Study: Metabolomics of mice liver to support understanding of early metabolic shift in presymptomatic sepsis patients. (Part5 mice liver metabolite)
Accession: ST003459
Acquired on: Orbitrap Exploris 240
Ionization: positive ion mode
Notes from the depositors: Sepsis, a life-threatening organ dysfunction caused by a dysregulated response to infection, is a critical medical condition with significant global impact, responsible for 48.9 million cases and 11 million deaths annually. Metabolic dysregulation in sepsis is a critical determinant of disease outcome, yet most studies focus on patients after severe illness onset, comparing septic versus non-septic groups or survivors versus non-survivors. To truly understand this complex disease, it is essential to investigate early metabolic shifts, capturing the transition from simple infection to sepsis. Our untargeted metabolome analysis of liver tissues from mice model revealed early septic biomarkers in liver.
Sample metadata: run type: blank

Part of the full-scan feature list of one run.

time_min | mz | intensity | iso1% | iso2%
5.94 | 142.086 | 4.6e4 | - | -
5.94 | 194.139 | 4.3e4 | - | -
5.96 | 88.076 | 3.2e5 | - | -
5.96 | 95.060 | 5.9e4 | - | -
5.96 | 175.036 | 4.5e4 | - | -
5.96 | 122.974 | 3.5e4 | - | -
5.96 | 160.097 | 2.0e4 | - | -
5.97 | 344.228 | 3.2e5 | - | -
5.97 | 297.242 | 2.4e4 | - | -
5.98 | 183.149 | 1.7e5 | - | -
5.98 | 199.108 | 5.3e4 | - | -
5.99 | 165.112 | 1.3e5 | - | -
5.99 | 103.075 | 5.8e4 | - | -
5.99 | 76.076 | 1.9e4 | - | -
6.00 | 256.175 | 4.3e5 | - | -
6.00 | 133.086 | 3.1e5 | - | -
6.00 | 261.131 | 8.3e4 | - | -
6.02 | 186.112 | 7.1e4 | - | -
6.02 | 195.113 | 4.2e4 | - | -
6.02 | 269.211 | 2.3e4 | - | -
6.02 | 266.175 | 2.0e4 | - | -
6.03 | 130.032 | 2.2e4 | - | -
6.04 | 269.197 | 6.3e4 | - | -
6.04 | 164.093 | 3.1e4 | - | -
6.05 | 313.186 | 3.7e5 | 13 | -
6.05 | 330.212 | 1.5e5 | 17 | -
6.05 | 208.133 | 1.3e5 | - | -
6.05 | 142.165 | 2.5e4 | - | -
6.05 | 241.105 | 2.0e4 | - | -
6.05 | 174.112 | 1.9e4 | - | -
6.06 | 347.145 | 1.3e5 | - | -
6.08 | 168.138 | 6.6e4 | - | -
6.08 | 171.114 | 4.2e4 | - | -
6.09 | 328.160 | 1.3e5 | - | -
6.10 | 678.291 | 2.4e5 | 71 | -
6.11 | 388.254 | 2.8e5 | - | -
6.11 | 157.083 | 1.9e5 | - | -
6.11 | 117.091 | 1.8e5 | - | -
6.11 | 203.091 | 9.1e4 | - | -
6.11 | 152.128 | 5.9e4 | - | -
6.11 | 240.144 | 4.4e4 | - | -
6.11 | 286.186 | 2.7e4 | - | -
6.11 | 481.817 | 2.6e4 | - | -
6.11 | 154.086 | 1.9e4 | - | -
6.12 | 222.149 | 4.2e5 | - | -
6.12 | 113.096 | 3.6e5 | 6 | -
6.12 | 158.118 | 2.8e5 | 9 | -
6.12 | 135.102 | 2.8e5 | - | -
6.12 | 203.139 | 1.7e5 | - | -
6.12 | 95.085 | 1.6e5 | - | -
6.12 | 115.075 | 1.6e5 | - | -
6.12 | 177.112 | 1.6e5 | - | -
6.12 | 125.107 | 5.3e4 | - | -
6.12 | 219.123 | 4.8e4 | - | -
6.12 | 99.055 | 2.4e4 | - | -
6.12 | 237.133 | 2.4e4 | - | -
6.13 | 241.095 | 7.8e4 | - | -
6.13 | 220.170 | 4.5e4 | - | -
6.13 | 110.060 | 2.5e4 | - | -
6.13 | 143.082 | 2.2e4 | - | -
6.15 | 297.154 | 3.6e5 | - | -
6.15 | 233.102 | 3.4e4 | - | -
6.15 | 103.039 | 2.3e4 | - | -
6.15 | 281.248 | 2.1e4 | - | -
6.16 | 282.170 | 2.0e5 | - | -
6.16 | 185.081 | 3.1e4 | - | -
6.16 | 119.070 | 2.7e4 | - | -
6.16 | 85.101 | 2.6e4 | - | -
6.17 | 179.128 | 1.4e5 | - | -
6.17 | 184.144 | 9.1e4 | - | -
6.17 | 201.110 | 5.3e4 | - | -
6.17 | 227.089 | 4.8e4 | - | -
6.17 | 161.117 | 4.1e4 | - | -
6.17 | 215.032 | 3.9e4 | - | -
6.17 | 139.123 | 3.3e4 | - | -
6.17 | 67.054 | 3.1e4 | - | -
6.18 | 193.107 | 3.3e4 | - | -
6.18 | 181.086 | 2.4e4 | - | -
6.18 | 271.227 | 2.3e4 | - | -
6.18 | 372.257 | 2.2e4 | - | -
6.19 | 209.138 | 3.9e5 | - | -
6.19 | 177.076 | 1.0e5 | - | -
6.19 | 160.133 | 5.9e4 | - | -
6.19 | 181.072 | 3.0e4 | - | -
6.19 | 129.091 | 2.7e4 | - | -
6.19 | 145.086 | 2.4e4 | - | -
6.20 | 171.115 | 1.1e5 | - | -
6.20 | 156.152 | 5.1e4 | - | -
6.20 | 141.031 | 2.8e4 | - | -
6.20 | 94.065 | 2.4e4 | - | -
6.20 | 450.825 | 2.2e4 | - | -
6.21 | 374.239 | 2.9e5 | 16 | -
6.21 | 224.123 | 5.3e4 | - | -
6.21 | 201.123 | 3.2e4 | - | -
6.21 | 109.076 | 2.2e4 | - | -
6.23 | 432.281 | 2.2e5 | - | -
6.23 | 357.212 | 1.6e5 | - | -
6.23 | 129.055 | 4.3e4 | - | -
6.23 | 190.107 | 3.1e4 | - | -
6.23 | 114.063 | 2.3e4 | - | -
6.23 | 169.122 | 2.1e4 | - | -
6.24 | 166.050 | 2.3e4 | - | -
6.24 | 117.102 | 2.2e4 | - | -
6.24 | 177.993 | 2.2e4 | - | -
6.24 | 158.081 | 2.1e4 | - | -
6.24 | 237.133 | 2.0e4 | - | -
6.25 | 264.160 | 4.2e4 | - | -
6.25 | 100.039 | 2.2e4 | - | -
6.26 | 372.187 | 2.9e5 | - | -
6.26 | 187.144 | 1.8e5 | - | -
6.26 | 170.118 | 1.1e5 | - | -
6.26 | 233.102 | 3.0e4 | - | -
6.26 | 197.079 | 2.6e4 | - | -
6.26 | 172.097 | 2.2e4 | - | -
6.27 | 209.138 | 3.3e5 | - | -
6.27 | 273.094 | 2.4e4 | - | -
6.28 | 155.118 | 2.8e4 | - | -
6.30 | 122.096 | 1.3e5 | - | -
6.30 | 248.149 | 4.6e4 | - | -
6.30 | 175.096 | 4.0e4 | - | -
6.30 | 191.017 | 2.5e4 | - | -
6.31 | 330.212 | 1.8e5 | - | -
6.31 | 341.181 | 1.2e5 | - | -
6.31 | 231.170 | 8.2e4 | - | -
6.31 | 263.149 | 4.3e4 | - | -
6.31 | 183.050 | 3.9e4 | - | -
6.31 | 197.066 | 3.3e4 | - | -
6.31 | 499.828 | 2.1e4 | - | -
6.31 | 232.170 | 2.1e4 | - | -
6.31 | 521.772 | 1.9e4 | - | -
6.32 | 227.175 | 3.3e5 | 15 | -
6.32 | 476.307 | 9.5e4 | - | -
6.32 | 257.211 | 2.1e4 | - | -
6.32 | 97.101 | 1.9e4 | - | -
6.33 | 169.086 | 2.6e5 | - | -
6.33 | 199.144 | 1.4e5 | - | -
6.33 | 187.097 | 1.3e5 | - | -
6.33 | 204.123 | 1.3e5 | - | -
6.33 | 284.170 | 1.1e5 | - | -
6.33 | 109.065 | 1.0e5 | - | -
6.33 | 266.148 | 9.9e4 | - | -
6.33 | 267.144 | 9.9e4 | - | -
6.33 | 152.020 | 9.3e4 | - | -
6.33 | 154.123 | 6.7e4 | - | -
6.33 | 556.264 | 5.7e4 | - | -
6.33 | 244.166 | 5.3e4 | - | -
6.33 | 176.070 | 2.7e4 | - | -
6.33 | 163.123 | 2.4e4 | - | -
6.33 | 230.139 | 2.3e4 | - | -
6.34 | 183.102 | 3.9e5 | 9 | -
6.34 | 218.139 | 5.7e4 | - | -
6.34 | 243.195 | 3.0e4 | - | -
6.34 | 143.064 | 2.6e4 | - | -
6.34 | 380.814 | 2.1e4 | - | -
6.35 | 418.265 | 2.7e5 | 17 | -
6.35 | 239.137 | 2.5e5 | - | -
6.35 | 172.133 | 1.8e5 | - | -
6.35 | 112.112 | 5.2e4 | - | -
6.35 | 401.238 | 3.8e4 | - | -
6.35 | 255.111 | 3.4e4 | - | -
6.35 | 140.107 | 2.9e4 | - | -
6.35 | 184.097 | 2.4e4 | - | -
6.35 | 198.149 | 2.3e4 | - | -
6.35 | 152.100 | 2.0e4 | - | -
6.37 | 225.110 | 1.1e5 | - | -
6.37 | 211.094 | 6.4e4 | - | -
6.37 | 342.170 | 3.6e4 | - | -
6.37 | 300.290 | 3.0e4 | - | -
6.37 | 97.040 | 2.9e4 | - | -
6.37 | 127.039 | 2.6e4 | - | -
6.37 | 269.211 | 2.4e4 | - | -
6.37 | 138.055 | 2.1e4 | - | -
6.37 | 124.097 | 2.0e4 | - | -
6.37 | 154.086 | 2.0e4 | - | -
6.38 | 416.213 | 3.0e5 | - | -
6.38 | 287.081 | 8.2e4 | - | -
6.38 | 326.269 | 3.1e4 | - | -
6.38 | 203.128 | 2.5e4 | - | -
6.38 | 255.157 | 1.9e4 | - | -
6.39 | 253.165 | 4.1e5 | - | -
6.39 | 188.152 | 2.1e5 | - | -
6.39 | 102.091 | 1.3e5 | - | -
6.39 | 283.213 | 1.1e5 | - | -
6.39 | 181.086 | 6.7e4 | - | -
6.39 | 216.123 | 4.2e4 | - | -
6.39 | 164.128 | 2.3e4 | - | -
6.39 | 80.948 | 2.2e4 | - | -
6.39 | 137.046 | 2.1e4 | - | -
6.40 | 197.128 | 8.3e4 | - | -
6.40 | 112.076 | 3.1e4 | - | -
6.40 | 225.074 | 1.9e4 | - | -
6.41 | 278.233 | 1.5e5 | - | -
6.41 | 211.144 | 1.0e5 | - | -
6.41 | 537.203 | 7.8e4 | - | -
6.41 | 246.206 | 5.7e4 | - | -
6.41 | 237.133 | 5.2e4 | - | -
6.41 | 448.275 | 3.5e4 | - | -
6.41 | 271.227 | 2.3e4 | - | -
6.41 | 163.039 | 2.2e4 | - | -
6.43 | 298.186 | 3.6e4 | - | -
6.43 | 499.765 | 2.3e4 | - | -
6.43 | 146.060 | 2.2e4 | - | -
6.43 | 110.060 | 2.1e4 | - | -
6.44 | 374.239 | 1.6e5 | - | -
6.44 | 207.099 | 7.5e4 | - | -
6.44 | 185.081 | 2.8e4 | - | -
6.44 | 226.134 | 2.0e4 | - | -
6.44 | 149.985 | 2.0e4 | - | -
6.45 | 279.134 | 1.5e5 | 27 | -
6.45 | 292.176 | 7.0e4 | - | -
6.45 | 104.107 | 2.8e4 | - | -
6.46 | 156.102 | 2.3e5 | - | -
6.46 | 462.291 | 1.2e5 | - | -
6.46 | 298.097 | 1.0e5 | - | -
6.46 | 174.112 | 8.5e4 | - | -
6.46 | 139.075 | 8.3e4 | - | -
6.46 | 270.191 | 6.3e4 | - | -
6.46 | 125.060 | 4.6e4 | - | -
6.46 | 122.060 | 3.7e4 | - | -
6.46 | 162.128 | 2.7e4 | - | -
6.46 | 370.295 | 2.6e4 | - | -
6.46 | 372.257 | 1.9e4 | - | -
6.46 | 99.055 | 1.9e4 | - | -
6.47 | 517.778 | 4.3e4 | - | -
6.47 | 188.143 | 3.3e4 | - | -
6.47 | 202.180 | 3.1e4 | - | -
6.47 | 262.877 | 2.5e4 | - | -
6.47 | 129.102 | 2.4e4 | - | -
6.47 | 304.821 | 2.3e4 | - | -
6.47 | 89.079 | 2.2e4 | - | -
6.48 | 328.197 | 2.0e5 | - | -
6.48 | 460.239 | 1.7e5 | - | -
6.48 | 158.118 | 1.3e5 | - | -
6.48 | 222.149 | 1.3e5 | - | -
6.48 | 190.159 | 4.3e4 | - | -
6.48 | 191.154 | 3.8e4 | - | -
6.48 | 257.211 | 2.6e4 | - | -
6.48 | 126.091 | 2.2e4 | - | -
6.48 | 182.081 | 1.9e4 | - | -
6.50 | 179.128 | 7.0e4 | - | -
6.50 | 180.100 | 5.3e4 | - | -
6.50 | 237.221 | 2.9e4 | - | -
6.50 | 316.850 | 2.6e4 | - | -
6.50 | 200.184 | 2.4e4 | - | -
6.50 | 295.891 | 2.3e4 | - | -
6.51 | 218.139 | 8.0e4 | - | -
6.51 | 209.165 | 5.5e4 | - | -
6.51 | 182.154 | 3.3e4 | - | -
6.51 | 212.127 | 2.8e4 | - | -
6.51 | 241.216 | 2.8e4 | - | -
6.51 | 198.112 | 2.2e4 | - | -
6.51 | 253.216 | 2.1e4 | - | -
6.52 | 665.290 | 1.7e5 | 74 | -
6.52 | 191.128 | 6.7e4 | - | -
6.52 | 148.973 | 4.0e4 | - | -
6.53 | 446.260 | 4.1e5 | 21 | -
6.53 | 314.217 | 1.6e5 | - | -
6.53 | 297.191 | 1.5e5 | - | -
6.53 | 160.133 | 9.9e4 | - | -
6.54 | 418.265 | 1.7e5 | - | -
6.54 | 673.357 | 1.5e5 | 68 | -
6.54 | 157.086 | 7.1e4 | - | -
6.54 | 257.100 | 4.5e4 | - | -
6.54 | 290.160 | 3.3e4 | - | -
6.54 | 127.087 | 2.6e4 | - | -
6.54 | 131.951 | 2.1e4 | - | -
6.55 | 195.088 | 1.8e5 | - | -
6.55 | 213.073 | 1.0e5 | - | -
6.55 | 506.317 | 6.1e4 | - | -
6.55 | 241.105 | 4.3e4 | - | -
6.55 | 163.075 | 2.5e4 | - | -
6.55 | 176.143 | 2.4e4 | - | -
6.55 | 164.128 | 2.2e4 | - | -
6.55 | 534.711 | 2.1e4 | - | -
6.55 | 252.123 | 2.0e4 | - | -
6.56 | 504.265 | 1.4e5 | - | -
6.56 | 197.081 | 6.1e4 | - | -
6.56 | 342.212 | 3.9e4 | - | -
6.56 | 170.154 | 2.6e4 | - | -
6.56 | 298.186 | 2.5e4 | - | -
6.56 | 380.815 | 2.4e4 | - | -
6.58 | 223.154 | 2.1e5 | - | -
6.58 | 415.254 | 1.1e5 | - | -
6.58 | 240.152 | 2.7e4 | - | -
6.58 | 577.708 | 2.5e4 | - | -
6.58 | 297.242 | 2.4e4 | - | -
6.59 | 769.265 | 2.3e5 | 41 | 18
6.59 | 174.136 | 2.7e4 | - | -
6.59 | 166.050 | 2.6e4 | - | -
6.59 | 177.139 | 2.6e4 | - | -
6.59 | 346.010 | 2.3e4 | - | -
6.59 | 121.065 | 2.2e4 | - | -
6.60 | 372.223 | 2.3e5 | - | -
6.60 | 177.091 | 8.0e4 | - | -
6.60 | 230.175 | 5.5e4 | - | -
6.60 | 155.118 | 3.8e4 | - | -
6.60 | 134.081 | 3.0e4 | - | -
6.60 | 109.076 | 2.4e4 | - | -
6.60 | 185.042 | 2.1e4 | - | -
6.60 | 124.076 | 2.0e4 | - | -
6.61 | 490.286 | 3.6e5 | 24 | -
6.61 | 225.160 | 2.5e5 | - | -
6.61 | 312.165 | 8.6e4 | - | -
6.61 | 267.120 | 4.1e4 | - | -
6.61 | 245.137 | 3.5e4 | - | -
6.61 | 326.269 | 2.8e4 | - | -
6.61 | 143.082 | 2.7e4 | - | -
6.61 | 172.141 | 2.2e4 | - | -
6.61 | 184.097 | 2.2e4 | - | -
6.61 | 166.123 | 2.1e4 | - | -
6.62 | 187.096 | 1.8e5 | - | -
6.62 | 363.249 | 1.2e5 | - | -
6.62 | 76.076 | 2.1e4 | - | -
6.63 | 462.291 | 1.2e5 | - | -
6.63 | 314.175 | 1.1e5 | - | -
6.63 | 357.236 | 7.2e4 | - | -
6.63 | 209.078 | 5.8e4 | - | -
6.63 | 173.078 | 4.4e4 | - | -
6.63 | 145.086 | 2.7e4 | - | -
6.63 | 394.831 | 2.0e4 | - | -
6.65 | 334.223 | 3.6e5 | 16 | -
6.65 | 262.165 | 3.0e5 | - | -
6.65 | 358.244 | 1.1e5 | - | -
6.65 | 284.147 | 7.1e4 | - | -
6.65 | 136.076 | 5.9e4 | - | -
6.65 | 134.997 | 3.6e4 | - | -
6.65 | 127.087 | 2.4e4 | - | -
6.66 | 212.118 | 1.4e5 | - | -
6.66 | 350.254 | 1.2e5 | - | -
6.66 | 201.196 | 1.2e5 | - | -
6.66 | 244.154 | 6.2e4 | - | -
6.66 | 200.164 | 3.1e4 | - | -
6.66 | 162.055 | 2.8e4 | - | -
6.66 | 142.165 | 2.2e4 | - | -
6.66 | 137.060 | 2.1e4 | - | -
6.67 | 534.312 | 2.7e5 | - | -
6.67 | 160.133 | 1.7e5 | - | -
6.67 | 142.123 | 1.2e5 | - | -
6.67 | 213.160 | 6.7e4 | - | -
6.67 | 189.112 | 5.4e4 | - | -
6.67 | 138.055 | 2.6e4 | - | -
6.68 | 198.160 | 2.7e5 | - | -
6.68 | 199.126 | 2.1e5 | - | -
6.68 | 253.116 | 1.8e5 | - | -
6.68 | 186.112 | 1.4e5 | - | -
6.68 | 115.037 | 1.2e5 | - | -
6.68 | 231.134 | 7.0e4 | - | -
6.68 | 386.239 | 3.8e4 | - | -
6.68 | 269.248 | 3.7e4 | - | -
6.68 | 285.094 | 2.9e4 | - | -
6.69 | 416.249 | 2.5e5 | - | -
6.69 | 181.116 | 3.3e4 | - | -
6.69 | 444.223 | 3.1e4 | - | -
6.69 | 281.248 | 2.6e4 | - | -
6.71 | 267.180 | 3.4e5 | 11 | -
6.71 | 143.107 | 2.1e5 | - | -
6.71 | 165.091 | 1.8e5 | - | -
6.71 | 506.317 | 1.2e5 | - | -
6.71 | 148.039 | 1.0e5 | - | -
6.71 | 248.186 | 6.4e4 | - | -
6.71 | 125.032 | 5.8e4 | - | -
6.71 | 170.021 | 4.5e4 | - | -
6.71 | 284.207 | 4.4e4 | - | -
6.71 | 253.105 | 3.3e4 | - | -
6.71 | 104.107 | 2.4e4 | - | -
6.71 | 160.097 | 2.2e4 | - | -
6.72 | 73.065 | 1.9e5 | - | -
6.72 | 356.192 | 1.1e5 | - | -
6.72 | 149.117 | 7.9e4 | - | -
6.72 | 168.110 | 4.1e4 | - | -
6.72 | 85.028 | 3.0e4 | - | -
6.72 | 256.154 | 3.0e4 | - | -
6.73 | 578.338 | 1.9e5 | - | -
6.73 | 129.091 | 1.1e5 | - | -
6.73 | 276.116 | 9.4e4 | - | -
6.73 | 223.094 | 6.7e4 | - | -
6.73 | 253.068 | 5.5e4 | - | -
6.73 | 248.113 | 5.0e4 | - | -
6.73 | 177.091 | 3.8e4 | - | -
6.73 | 317.121 | 3.1e4 | - | -
6.73 | 185.128 | 2.9e4 | - | -
6.73 | 210.112 | 2.3e4 | - | -
6.73 | 239.089 | 2.0e4 | - | -
6.74 | 306.191 | 4.1e5 | - | -
6.74 | 194.025 | 1.4e5 | - | -
6.74 | 240.181 | 7.6e4 | - | -
6.74 | 331.079 | 6.8e4 | - | -
6.74 | 227.022 | 3.8e4 | - | -
6.74 | 224.956 | 3.4e4 | - | -
6.74 | 231.086 | 3.0e4 | - | -
6.74 | 205.047 | 2.7e4 | - | -
6.74 | 253.216 | 2.1e4 | - | -
6.74 | 100.039 | 2.1e4 | - | -
6.75 | 310.150 | 3.7e5 | 11 | -
6.75 | 123.117 | 3.1e5 | - | -
6.75 | 209.115 | 2.8e5 | - | -
6.75 | 107.085 | 2.2e5 | - | -
6.75 | 399.134 | 7.8e4 | - | -
6.75 | 169.134 | 4.5e4 | - | -
6.75 | 119.019 | 3.2e4 | - | -
